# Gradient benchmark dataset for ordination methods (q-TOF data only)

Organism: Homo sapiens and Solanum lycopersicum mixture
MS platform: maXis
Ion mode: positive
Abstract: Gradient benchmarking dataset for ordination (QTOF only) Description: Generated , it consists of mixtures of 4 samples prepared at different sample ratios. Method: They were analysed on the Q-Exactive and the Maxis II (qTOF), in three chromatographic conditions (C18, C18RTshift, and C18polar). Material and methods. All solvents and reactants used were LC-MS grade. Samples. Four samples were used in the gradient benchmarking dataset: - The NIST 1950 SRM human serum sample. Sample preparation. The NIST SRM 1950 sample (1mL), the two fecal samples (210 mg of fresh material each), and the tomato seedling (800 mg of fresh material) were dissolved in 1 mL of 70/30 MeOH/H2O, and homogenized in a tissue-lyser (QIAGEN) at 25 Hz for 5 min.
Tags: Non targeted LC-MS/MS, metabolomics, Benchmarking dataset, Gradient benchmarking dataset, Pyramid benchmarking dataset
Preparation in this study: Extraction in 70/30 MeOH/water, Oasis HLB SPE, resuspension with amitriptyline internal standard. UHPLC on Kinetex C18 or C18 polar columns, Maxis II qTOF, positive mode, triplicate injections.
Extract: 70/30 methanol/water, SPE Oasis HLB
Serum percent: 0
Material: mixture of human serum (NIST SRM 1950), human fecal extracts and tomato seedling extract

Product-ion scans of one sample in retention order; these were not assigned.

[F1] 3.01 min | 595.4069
MZ  I
470.2648  1.000
345.1806  0.671
471.2677  0.298
346.1839  0.140
166.0861  0.051
472.2697  0.051
300.1836  0.039
344.1727  0.035
180.1012  0.032
126.0902  0.028
299.1751  0.022
303.1697  0.021

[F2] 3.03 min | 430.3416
MZ  I
128.0690  1.000
161.1321  0.308
273.2197  0.179
159.1154  0.159
255.2096  0.152
412.3066  0.124
161.0923  0.112
413.3204  0.107
149.1297  0.099
213.1620  0.097
130.0857  0.086
140.1060  0.080
116.0689  0.079
135.1253  0.078
168.1012  0.076
145.0986  0.075
129.0730  0.074
356.2166  0.074

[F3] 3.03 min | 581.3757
MZ  I
456.2845  1.000
581.3694  0.546
578.4047  0.408
331.1972  0.392
457.2883  0.317
579.4067  0.208
579.2831  0.102
255.2134  0.101
332.2154  0.084
164.1036  0.079
560.3956  0.077
152.1090  0.075
458.2889  0.070
180.0984  0.069
435.2738  0.059
161.1204  0.056
561.4022  0.055
126.1296  0.051

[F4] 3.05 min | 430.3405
MZ  I
128.0694  1.000
273.2216  0.213
161.1310  0.202
100.0734  0.186
255.2137  0.172
156.1003  0.094
129.0728  0.086
140.1059  0.082
412.3216  0.081
274.2267  0.077
159.1182  0.068
110.0598  0.065
147.1180  0.057
121.0645  0.055
256.2165  0.051
283.2421  0.049
158.1182  0.046
119.0844  0.043

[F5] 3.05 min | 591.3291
MZ  I
466.2343  1.000
299.1393  0.547
467.2365  0.386
300.1824  0.372
299.1747  0.237
591.3213  0.165
300.1493  0.110
345.1829  0.106
344.1715  0.105
468.2475  0.103
470.2617  0.103
425.2649  0.098
343.1669  0.050
407.2132  0.038
301.1835  0.035
217.1316  0.032
301.1536  0.032
166.0917  0.030

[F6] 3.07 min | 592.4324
MZ  I
470.2624  1.000
574.4086  0.830
345.1794  0.699
466.2319  0.655
255.2083  0.381
575.4103  0.323
299.1382  0.277
300.1826  0.244
344.1701  0.196
467.2390  0.193
300.1475  0.169
161.1319  0.164
468.2483  0.148
138.1263  0.132
469.2589  0.097
147.1146  0.092
576.4041  0.091
140.1422  0.087

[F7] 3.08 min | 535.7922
MZ  I
302.9883  1.000
348.9741  0.671
430.3694  0.452
526.7788  0.384
145.0439  0.355
293.9496  0.293
188.0753  0.267
161.1313  0.261
138.1249  0.237
255.2093  0.221
140.1414  0.211
431.3885  0.210
527.2659  0.149
479.1357  0.145
457.2032  0.139
301.9742  0.134
144.0810  0.133
159.1169  0.132

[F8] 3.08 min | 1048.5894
MZ  I
163.0631  1.000
145.0497  0.892
193.0463  0.682
989.0383  0.659
623.1959  0.651
715.2582  0.613
251.0936  0.597
325.1165  0.597
355.2817  0.597

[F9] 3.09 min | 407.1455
MZ  I
286.0268  1.000
288.0237  0.285
258.0320  0.221
287.0294  0.178
318.0532  0.167
260.0277  0.053
320.0508  0.043
364.0914  0.038
319.0605  0.030
259.0349  0.028
289.0299  0.026

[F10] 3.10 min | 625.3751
MZ  I
622.0289  1.000
623.0319  0.330
540.0069  0.133
477.9876  0.053
558.0164  0.048
468.2498  0.045
541.0099  0.037
475.9942  0.033
455.9877  0.031
393.9704  0.031
593.3325  0.031
413.9778  0.020

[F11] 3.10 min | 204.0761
MZ  I
167.0731  1.000
139.0520  0.570
168.0572  0.538
166.0611  0.376
200.0243  0.290
179.0691  0.277
126.0456  0.267
177.0582  0.267
128.0654  0.232
194.0590  0.230
186.0140  0.209
169.0663  0.200
195.0659  0.200
178.0646  0.194
189.0184  0.194
168.0821  0.191
163.0378  0.187
175.0183  0.187

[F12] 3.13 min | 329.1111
MZ  I
191.0332  1.000
311.0905  0.141
192.0397  0.115
179.0311  0.074
133.0637  0.072
263.9048  0.062
108.0427  0.052
243.0989  0.051
204.0443  0.047

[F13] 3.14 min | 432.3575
MZ  I
414.3405  1.000
273.2217  0.917
161.1298  0.409
415.3437  0.386
255.2123  0.338
274.2253  0.189
430.3365  0.172
256.2154  0.158
145.1026  0.135
149.0947  0.124
386.3097  0.123
159.1163  0.122
257.2201  0.122
112.0754  0.115
385.3138  0.108
133.0982  0.102
201.1653  0.102
135.1150  0.091

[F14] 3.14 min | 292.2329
MZ  I
274.2169  1.000
120.0814  0.281
246.2220  0.247
275.2171  0.189
247.2238  0.129
176.1443  0.117
163.1396  0.090
107.0743  0.088
134.0954  0.080
121.0820  0.071
215.0233  0.071
177.1491  0.069
168.0995  0.067
108.0824  0.050
144.0779  0.048
106.0656  0.046
202.1575  0.045

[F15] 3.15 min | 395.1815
MZ  I
243.0886  1.000
244.0951  0.382
288.1237  0.240
289.1305  0.205
147.0438  0.106
137.0608  0.074
303.1763  0.066
175.0741  0.062
311.1635  0.057
173.0961  0.050
170.0589  0.049
109.1053  0.046
339.2192  0.046
337.1971  0.046
262.0619  0.045
373.9617  0.042

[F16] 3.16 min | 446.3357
MZ  I
428.3159  1.000
429.3183  0.269
430.3314  0.210
161.1315  0.094
271.2054  0.092
128.0693  0.063
273.2218  0.057
255.2114  0.045
431.3327  0.034
287.2017  0.028
446.3294  0.022
159.1165  0.022
156.1033  0.021

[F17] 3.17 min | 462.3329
MZ  I
301.1794  1.000
444.3164  0.972
273.1842  0.962
237.1607  0.429
283.1690  0.284
444.2584  0.243
145.1006  0.200
245.1473  0.200
161.0954  0.197
247.0741  0.178
133.0651  0.176
126.1275  0.172
172.1193  0.170
344.1708  0.169
445.3165  0.167
159.1158  0.161
274.1816  0.159
446.3323  0.152

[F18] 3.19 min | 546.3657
MZ  I
156.0764  1.000
492.3226  0.413
510.3322  0.374
110.0706  0.251
528.3427  0.242
337.2518  0.192
511.3362  0.148
493.3271  0.122
529.3448  0.099
157.0803  0.070
319.2397  0.065
446.3168  0.050
338.2587  0.050
447.3172  0.030
185.1321  0.028
229.1603  0.028
494.3332  0.028
474.3165  0.028

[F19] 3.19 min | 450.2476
MZ  I
325.1555  1.000
430.3309  0.263
326.1597  0.223
431.3359  0.099
310.1335  0.061
251.1156  0.053
429.3191  0.046
128.0692  0.041
250.1110  0.035
273.2202  0.032
265.1309  0.030
126.0899  0.024
327.1592  0.023
432.3339  0.023
255.2088  0.022

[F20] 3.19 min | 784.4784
MZ  I
207.0660  1.000
255.2072  0.231
369.1250  0.139
766.4531  0.103
208.0666  0.101
641.3195  0.086
161.1339  0.080
177.0518  0.072
175.0353  0.055
767.4679  0.053
291.0833  0.045
173.1234  0.045
520.1940  0.043
370.1217  0.040
114.0902  0.035
81.0561  0.033
321.1586  0.032
127.1245  0.032

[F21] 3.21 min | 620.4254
MZ  I
540.0068  1.000
477.9897  0.374
558.0177  0.344
475.9942  0.223
393.9713  0.196
455.9881  0.181
415.9732  0.152
413.9770  0.152
331.9549  0.099
541.0097  0.097
351.9597  0.069
457.9811  0.066
289.9435  0.054
373.9635  0.052
353.9565  0.047
287.9480  0.041
269.9367  0.040
333.9486  0.040

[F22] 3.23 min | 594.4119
MZ  I
255.1861  1.000
299.1752  0.532
470.2633  0.388
256.1898  0.375
576.3917  0.248
345.1789  0.214
300.1787  0.164
423.2476  0.121
120.0802  0.113
591.3201  0.110
140.1053  0.107
577.3923  0.106
471.2771  0.088
592.3192  0.082
257.1890  0.080
577.3415  0.067
422.2439  0.064
452.1729  0.061

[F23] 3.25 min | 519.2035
MZ  I
473.1834  1.000
474.1948  0.331
400.1574  0.249
107.0498  0.210
367.1412  0.174
374.1908  0.166
517.2585  0.150
229.9890  0.113
163.1122  0.103
135.0487  0.101
252.1008  0.094
261.1062  0.093
126.0924  0.090
355.1318  0.089
484.1626  0.083
121.0251  0.082
368.1488  0.081
209.0842  0.080

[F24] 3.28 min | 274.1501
MZ  I
189.0540  1.000
115.0526  0.231
147.0439  0.209
161.0592  0.207
143.0494  0.176
171.0440  0.163
123.0444  0.149
133.0650  0.117
190.0614  0.087
151.0952  0.073
144.0536  0.057
112.0720  0.044
267.0987  0.044
95.0761  0.042
191.8961  0.039
148.0435  0.038
153.0142  0.038
105.0667  0.036

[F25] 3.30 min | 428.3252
MZ  I
128.0689  1.000
271.2097  0.325
161.0990  0.299
194.1234  0.250
175.1095  0.218
148.1116  0.183
267.1692  0.174
100.0760  0.146
133.0982  0.143
164.1054  0.142
408.2797  0.140
135.1181  0.136
177.0640  0.136
409.2983  0.136
159.0822  0.131
183.1154  0.125
253.1611  0.123
120.0711  0.122

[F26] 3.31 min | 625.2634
MZ  I
622.0286  1.000
623.0320  0.338
540.0063  0.149
477.9901  0.067
558.0175  0.050
541.0114  0.036
393.9712  0.036
475.9941  0.034
455.9867  0.032
413.9766  0.027
331.9544  0.023
415.9723  0.021

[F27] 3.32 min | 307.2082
MZ  I
182.1167  1.000
122.0953  0.540
183.1209  0.208
247.1775  0.166
164.1042  0.125
108.0798  0.054
123.0988  0.053
136.1116  0.043
119.0834  0.037
180.1069  0.029
110.0924  0.029
248.1866  0.028
165.0915  0.026
107.0711  0.025
182.0784  0.023
162.0866  0.021
94.0611  0.021

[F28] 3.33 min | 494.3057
MZ  I
414.3353  1.000
415.3401  0.373
396.3317  0.135
416.3467  0.084
368.3321  0.075
91.0525  0.070
133.0653  0.069
296.1200  0.061
397.3249  0.049
177.0560  0.047
304.1218  0.046
369.3326  0.045
438.2833  0.045
412.3007  0.044
433.1868  0.044
345.1280  0.042
312.1315  0.041
311.2271  0.039

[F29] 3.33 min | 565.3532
MZ  I
315.1707  1.000
422.2423  0.657
441.2632  0.391
316.1704  0.375
519.2546  0.316
563.2482  0.208
255.1475  0.206
412.2580  0.201
442.2610  0.184
300.1884  0.166
424.2523  0.158
287.1769  0.145
423.2471  0.126
563.3567  0.120
547.3185  0.116
209.0773  0.104
413.2513  0.088
440.2482  0.080

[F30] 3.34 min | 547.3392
MZ  I
298.1674  1.000
422.2447  0.571
272.1513  0.344
297.1604  0.335
299.1715  0.202
423.2503  0.150
271.1435  0.092
273.1559  0.053
225.1383  0.049
420.2262  0.040
424.2579  0.039
126.0889  0.030
180.1025  0.024
545.3229  0.023
300.1707  0.022
239.1598  0.022
213.1380  0.020

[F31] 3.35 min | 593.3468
MZ  I
300.1826  1.000
299.1753  0.415
301.1851  0.370
470.2668  0.187
425.2652  0.187
468.2469  0.139
345.1780  0.111
426.2730  0.098
285.1593  0.063
469.2457  0.046
424.2601  0.033
269.0984  0.031
346.1538  0.031
299.0485  0.030
302.1897  0.030
468.1577  0.027
313.1971  0.026
529.1909  0.025

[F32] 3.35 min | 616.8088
MZ  I
177.0547  1.000
540.0031  0.864
161.1324  0.482
416.3528  0.337
236.1111  0.313
558.0087  0.281
578.4138  0.257
615.2689  0.227
577.3878  0.218
339.1155  0.207
337.2164  0.197
339.2187  0.194
213.0363  0.184
229.0458  0.184
454.2234  0.171
362.6930  0.168
454.2622  0.168

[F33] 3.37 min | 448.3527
MZ  I
430.3310  1.000
431.3334  0.274
273.2209  0.163
255.2100  0.134
161.1318  0.089
128.0691  0.083
428.3160  0.061
156.1010  0.054
432.3378  0.036
383.3004  0.032
159.1161  0.030
429.3142  0.026
140.1055  0.025
274.2232  0.025
133.0629  0.023
256.2141  0.022

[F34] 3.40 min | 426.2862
MZ  I
301.1906  1.000
302.1961  0.208
300.1870  0.065
272.1486  0.054
122.0954  0.048
150.0916  0.036
227.1466  0.027
304.1754  0.027
241.1656  0.026
284.1656  0.026
126.0900  0.024
134.0893  0.023
180.0976  0.023

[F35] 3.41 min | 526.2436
MZ  I
367.1465  1.000
368.1479  0.237
107.0483  0.157
395.1371  0.144
236.1082  0.120
227.1004  0.096
120.0818  0.087
121.0626  0.081
261.1064  0.081
167.0880  0.073
198.0559  0.071
180.1062  0.068
125.9874  0.067
177.0505  0.066
447.1401  0.066
185.0994  0.064
395.0952  0.062
199.1066  0.062

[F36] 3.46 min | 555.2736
MZ  I
133.0524  1.000
495.2471  0.993
537.2510  0.742
130.0712  0.662
511.2582  0.662
189.1043  0.655
293.0991  0.629
358.1315  0.563
428.6649  0.556
338.1786  0.523
204.0340  0.516

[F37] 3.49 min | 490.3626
MZ  I
273.2220  1.000
255.2113  0.355
412.3213  0.348
161.1310  0.305
443.3154  0.243
274.2231  0.207
149.0950  0.171
135.0792  0.160
413.3274  0.118
444.3170  0.087
147.0778  0.073
395.2971  0.069
161.0964  0.067
256.2163  0.065
145.0990  0.050
383.2943  0.050
121.1003  0.048
123.0806  0.047

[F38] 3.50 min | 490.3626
MZ  I
273.2210  1.000
255.2103  0.345
161.1317  0.302
412.3212  0.269
135.0793  0.256
274.2257  0.189
443.3149  0.139
149.0959  0.111
147.0807  0.106
413.3250  0.097
395.2954  0.080
383.2963  0.074
147.1167  0.062
256.2151  0.059
159.1179  0.050
162.1366  0.041
444.3181  0.038
396.3003  0.029

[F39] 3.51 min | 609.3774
MZ  I
484.2792  1.000
359.1967  0.633
485.2827  0.338
360.1981  0.255
180.1005  0.170
166.0871  0.083
358.1902  0.073
361.1931  0.056
487.2858  0.055
482.1522  0.053
484.1945  0.051
126.0917  0.050
197.0804  0.050
285.1608  0.041
299.0453  0.038
337.0720  0.038
138.0893  0.037
293.0813  0.037

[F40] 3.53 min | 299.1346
MZ  I
107.0484  1.000
133.0637  0.730
145.0637  0.304
105.0691  0.235
108.0525  0.130
159.0803  0.128
245.0964  0.110
121.0650  0.079
263.1035  0.074
248.0851  0.062
235.1110  0.061
155.0576  0.047
131.0508  0.047
134.0677  0.046
203.0816  0.046
216.0912  0.039
247.0760  0.038
149.0561  0.038

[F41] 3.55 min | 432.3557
MZ  I
414.3359  1.000
415.3387  0.253
112.0751  0.105
273.2193  0.062
161.1314  0.048
255.2120  0.044
416.3454  0.043
140.1073  0.021

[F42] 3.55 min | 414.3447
MZ  I
273.2216  1.000
112.0756  0.829
98.0965  0.816
161.1327  0.507
173.1367  0.402
124.1133  0.367
337.0795  0.362
126.1266  0.331
159.1183  0.300
265.0305  0.267
213.0623  0.252
348.2454  0.209
255.2090  0.202
398.3373  0.202

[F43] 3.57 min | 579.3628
MZ  I
422.2444  1.000
423.2527  0.667
436.1777  0.437
424.2597  0.363
547.3254  0.218
300.1788  0.201
437.1823  0.175
425.2712  0.168
549.3477  0.163
299.1732  0.146
423.1959  0.142
394.2103  0.137
329.1877  0.134
454.1866  0.115
548.3193  0.112
561.2664  0.111
316.1166  0.106
363.2247  0.091

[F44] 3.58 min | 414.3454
MZ  I
112.0751  1.000
255.2079  0.515
161.1321  0.457
398.3434  0.450
273.2244  0.260
209.0742  0.187
166.1230  0.140
124.1118  0.131
201.1622  0.129
253.1943  0.129
145.1012  0.125
163.1111  0.117
339.2316  0.114
123.0386  0.113
149.0961  0.112
168.9795  0.094
91.0494  0.093
107.0508  0.093

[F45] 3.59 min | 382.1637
MZ  I
182.0490  1.000
250.1106  0.471
194.0491  0.342
183.0519  0.106
251.1127  0.054
184.0430  0.048
195.0499  0.035
165.0251  0.026

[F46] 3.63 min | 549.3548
MZ  I
424.2598  1.000
301.1906  0.880
426.2744  0.798
299.1764  0.351
425.2636  0.245
427.2783  0.229
302.1950  0.206
300.1805  0.147
166.0871  0.066
126.0907  0.042
136.1104  0.041
257.1657  0.030
180.1029  0.030
303.1980  0.028
303.1762  0.025
241.1709  0.023
428.2762  0.022
423.2487  0.022

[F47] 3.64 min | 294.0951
MZ  I
149.0153  1.000
220.0524  0.954
222.0502  0.188
184.0756  0.171
151.0143  0.151
192.0549  0.123
185.0846  0.119
177.0073  0.115
150.0182  0.112
213.0765  0.096
122.0976  0.084
144.0830  0.083
116.0592  0.079
221.0481  0.073
248.0532  0.069
115.0540  0.068
156.0821  0.067
157.0889  0.066

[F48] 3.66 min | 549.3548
MZ  I
300.1832  1.000
301.1898  0.560
424.2598  0.513
299.1754  0.440
426.2744  0.396
425.2657  0.287
302.1934  0.094
427.2783  0.086
166.0858  0.025

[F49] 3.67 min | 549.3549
MZ  I
300.1825  1.000
299.1753  0.500
301.1862  0.198
425.2662  0.177
424.2594  0.116
426.2706  0.055
302.1889  0.022

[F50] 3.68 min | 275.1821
MZ  I
241.1696  1.000
225.1398  0.828
226.1458  0.765
227.1542  0.463
239.1549  0.415
198.1143  0.362
211.1244  0.349
136.0746  0.325
212.1290  0.271
240.1615  0.263
197.1050  0.256
124.0748  0.239
110.0592  0.232
164.0712  0.224
126.0912  0.168
255.1859  0.136
242.1731  0.121
260.1273  0.110

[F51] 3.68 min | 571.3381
MZ  I
322.1653  1.000
446.2413  0.880
321.1552  0.835
447.2469  0.790
448.2545  0.743
323.1712  0.601
449.2621  0.284
148.0727  0.218
402.2516  0.213
324.1768  0.167
527.3418  0.165
315.1636  0.107
267.1478  0.100
202.0797  0.099
327.1650  0.093
277.1656  0.082
116.0709  0.075
403.2639  0.073

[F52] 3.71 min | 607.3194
MZ  I
571.3290  1.000
480.1269  0.564
446.2392  0.558
448.2564  0.540
481.1383  0.420
572.3239  0.406
321.1569  0.347
322.1616  0.333
447.2485  0.244
323.1728  0.223
315.0493  0.216
166.0873  0.200
148.0736  0.180
202.0812  0.152
480.2174  0.146
324.1770  0.136
527.3387  0.131
449.2634  0.122

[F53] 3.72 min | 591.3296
MZ  I
466.2335  1.000
299.1391  0.398
467.2369  0.296
300.1423  0.074
468.2399  0.047
406.2124  0.031
464.2177  0.028

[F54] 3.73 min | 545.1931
MZ  I
300.1827  1.000
299.1749  0.544
425.2735  0.131
389.1044  0.078
509.1585  0.069
424.2651  0.054
269.0490  0.042
133.0634  0.039
527.1721  0.037
301.1865  0.033
377.1028  0.029
528.1715  0.028
510.1566  0.028
390.1108  0.023
285.1568  0.020
227.1550  0.020

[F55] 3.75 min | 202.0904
MZ  I
145.0642  1.000
155.0602  0.562
117.0688  0.374
103.0533  0.288
127.0531  0.246
115.0534  0.227
146.0684  0.069
156.0624  0.067
91.0546  0.058
116.0589  0.050
144.0540  0.026
126.0466  0.024
128.0556  0.024
127.0263  0.023
118.0706  0.022
104.0541  0.021

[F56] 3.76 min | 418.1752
MZ  I
145.0643  1.000
416.3498  0.252
107.0467  0.193
206.0830  0.085
202.0861  0.079
146.0670  0.055
273.2242  0.052
177.0532  0.045
415.3380  0.041
400.2383  0.041
255.2146  0.040
160.0710  0.037
400.3214  0.037
133.0986  0.035
145.0400  0.035
145.0968  0.035
335.1731  0.035
134.0948  0.035

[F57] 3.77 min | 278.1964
MZ  I
191.0846  1.000
233.1321  0.725
218.1086  0.637
205.0999  0.604
203.0856  0.428
117.0690  0.406
192.0906  0.382
105.0687  0.371
179.0853  0.353
204.0928  0.333
178.0774  0.293
155.0850  0.273
193.1006  0.251
129.0679  0.180
91.0535  0.169
219.1133  0.153
217.1018  0.149
115.0524  0.144

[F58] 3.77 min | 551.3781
MZ  I
426.2751  1.000
301.1904  0.550
427.2787  0.277
302.1944  0.106
300.1832  0.087
428.2827  0.043
299.1744  0.033
126.0900  0.026

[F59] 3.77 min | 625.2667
MZ  I
622.0291  1.000
623.0317  0.316
540.0063  0.141
477.9894  0.062
558.0166  0.047
325.1072  0.038
475.9943  0.037
541.0110  0.036
393.9720  0.035
455.9875  0.031
415.9716  0.024
413.9767  0.024
351.0889  0.023
331.9551  0.021

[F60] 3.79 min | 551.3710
MZ  I
426.2752  1.000
301.1909  0.635
427.2784  0.282
302.1946  0.120
300.1833  0.058
428.2803  0.039
166.0858  0.026
126.0898  0.025
180.1018  0.022
